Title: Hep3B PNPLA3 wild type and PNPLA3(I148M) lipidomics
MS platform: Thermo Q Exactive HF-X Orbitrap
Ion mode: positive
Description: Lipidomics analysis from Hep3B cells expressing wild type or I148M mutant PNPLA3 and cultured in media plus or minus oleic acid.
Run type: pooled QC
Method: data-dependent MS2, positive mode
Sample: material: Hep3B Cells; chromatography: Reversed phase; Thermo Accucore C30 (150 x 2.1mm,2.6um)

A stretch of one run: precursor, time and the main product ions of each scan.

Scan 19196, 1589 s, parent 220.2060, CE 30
mz|norm. int.
54.941|10
162.801|10
220.206|100

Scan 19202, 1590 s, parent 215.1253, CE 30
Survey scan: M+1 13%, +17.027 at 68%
mz|norm. int.
54.039|14
82.961|14
215.125|100

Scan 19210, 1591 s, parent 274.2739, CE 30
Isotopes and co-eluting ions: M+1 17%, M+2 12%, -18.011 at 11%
mz|norm. int.
80.925|4
94.069|4
190.988|5
214.778|15
233.079|5
274.274|100

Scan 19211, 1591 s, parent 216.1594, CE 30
mz|norm. int.
60.033|43
163.111|52
181.122|73
199.096|100

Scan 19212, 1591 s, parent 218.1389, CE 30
mz|norm. int.
122.086|30
123.970|37
151.075|99
207.105|28
214.909|100

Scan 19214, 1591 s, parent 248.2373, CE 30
mz|norm. int.
62.974|19
112.936|16
195.771|18
236.911|17
238.855|18
248.237|100

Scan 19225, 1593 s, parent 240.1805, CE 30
mz|norm. int.
61.986|41
73.029|88
89.060|81
133.086|59
154.809|32
195.123|100
211.818|32
214.101|52
214.118|54

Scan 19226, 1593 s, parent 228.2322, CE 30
mz|norm. int.
59.983|12
116.952|20
119.975|22
141.163|13
145.954|16
148.814|14
149.060|42
163.965|53
170.836|19
186.981|14
212.030|16
228.232|100

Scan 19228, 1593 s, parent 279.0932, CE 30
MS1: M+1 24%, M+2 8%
mz|norm. int.
60.993|9
86.020|9
96.929|9
111.846|11
149.023|14
209.932|10
249.075|9
279.093|100

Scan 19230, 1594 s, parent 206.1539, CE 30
mz|norm. int.
61.028|6
144.815|6
206.154|100

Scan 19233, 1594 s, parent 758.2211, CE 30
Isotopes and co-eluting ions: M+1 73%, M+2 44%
mz|norm. int.
80.090|49
163.115|56
169.906|55
192.040|54
210.989|48
276.167|52
299.061|100
302.787|70
336.161|54
622.264|60
685.855|61

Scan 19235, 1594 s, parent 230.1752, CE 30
mz|norm. int.
50.917|39
74.898|50
123.867|40
147.050|47
153.091|39
169.072|40
174.144|45
177.090|46
177.127|68
180.000|42
195.101|50
195.138|100
215.095|70
215.105|70

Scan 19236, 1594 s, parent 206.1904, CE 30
mz|norm. int.
57.920|8
82.037|6
126.830|7
173.877|7
177.952|7
188.107|11
206.190|100

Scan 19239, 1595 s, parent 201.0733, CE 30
mz|norm. int.
98.062|18
131.873|19
178.011|19
201.073|100

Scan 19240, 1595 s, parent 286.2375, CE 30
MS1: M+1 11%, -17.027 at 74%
mz|norm. int.
83.527|29
84.710|30
99.516|34
135.216|31
137.214|27
146.139|34
151.771|32
154.232|31
163.591|48
176.493|34
207.707|31
214.601|100
218.662|31

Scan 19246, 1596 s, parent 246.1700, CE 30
mz|norm. int.
50.906|76
107.919|76
145.937|78
162.853|80
179.829|100
213.968|91

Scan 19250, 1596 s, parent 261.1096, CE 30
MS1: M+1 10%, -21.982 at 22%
mz|norm. int.
59.919|32
73.880|26
261.109|100

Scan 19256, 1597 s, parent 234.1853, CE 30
mz|norm. int.
51.932|8
73.029|13
214.255|9
217.106|9
219.195|9
234.185|100

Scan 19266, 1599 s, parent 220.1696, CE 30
mz|norm. int.
61.980|9
118.979|7
127.143|7
220.169|100

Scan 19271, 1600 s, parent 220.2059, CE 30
mz|norm. int.
88.088|10
146.005|11
199.113|12
199.771|12
202.123|17
220.205|100

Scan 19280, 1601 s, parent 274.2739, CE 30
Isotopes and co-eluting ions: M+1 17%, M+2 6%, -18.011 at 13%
mz|norm. int.
140.849|5
235.974|4
247.841|5
274.274|100

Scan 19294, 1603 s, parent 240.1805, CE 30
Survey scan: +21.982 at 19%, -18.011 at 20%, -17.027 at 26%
mz|norm. int.
73.029|55
133.086|100
153.855|47
195.122|89
206.250|44
214.118|63

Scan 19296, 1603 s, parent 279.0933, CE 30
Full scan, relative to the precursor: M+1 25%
mz|norm. int.
181.123|10
184.850|10
213.266|19
214.854|10
279.093|100

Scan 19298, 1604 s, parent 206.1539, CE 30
mz|norm. int.
61.899|5
86.967|5
145.003|5
188.107|6
206.154|100

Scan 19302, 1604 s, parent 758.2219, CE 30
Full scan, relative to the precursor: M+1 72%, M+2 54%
mz|norm. int.
83.046|25
214.781|100
302.785|30
496.761|32
590.110|27
655.674|29

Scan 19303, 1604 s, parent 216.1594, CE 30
mz|norm. int.
77.097|31
82.118|31
101.862|42
107.865|31
181.122|47
193.022|100
199.097|65

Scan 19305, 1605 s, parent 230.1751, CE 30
mz|norm. int.
78.888|53
145.825|54
164.914|61
177.127|48
195.138|100
215.202|56
230.175|89

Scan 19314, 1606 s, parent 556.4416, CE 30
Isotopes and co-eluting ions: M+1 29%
mz|norm. int.
89.060|100
137.963|57
219.967|58
265.056|59
271.875|60
302.796|92
308.231|60

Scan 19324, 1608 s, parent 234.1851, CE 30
mz|norm. int.
57.983|10
73.029|11
73.938|9
82.894|9
91.108|9
188.092|13
214.272|13
234.185|100

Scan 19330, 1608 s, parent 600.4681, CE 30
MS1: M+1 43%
mz|norm. int.
52.001|73
59.993|69
89.060|100
101.075|79
126.097|68
181.965|74
209.068|72
302.786|82
349.419|71
364.798|70
376.146|70
377.893|70
377.926|66
440.185|70
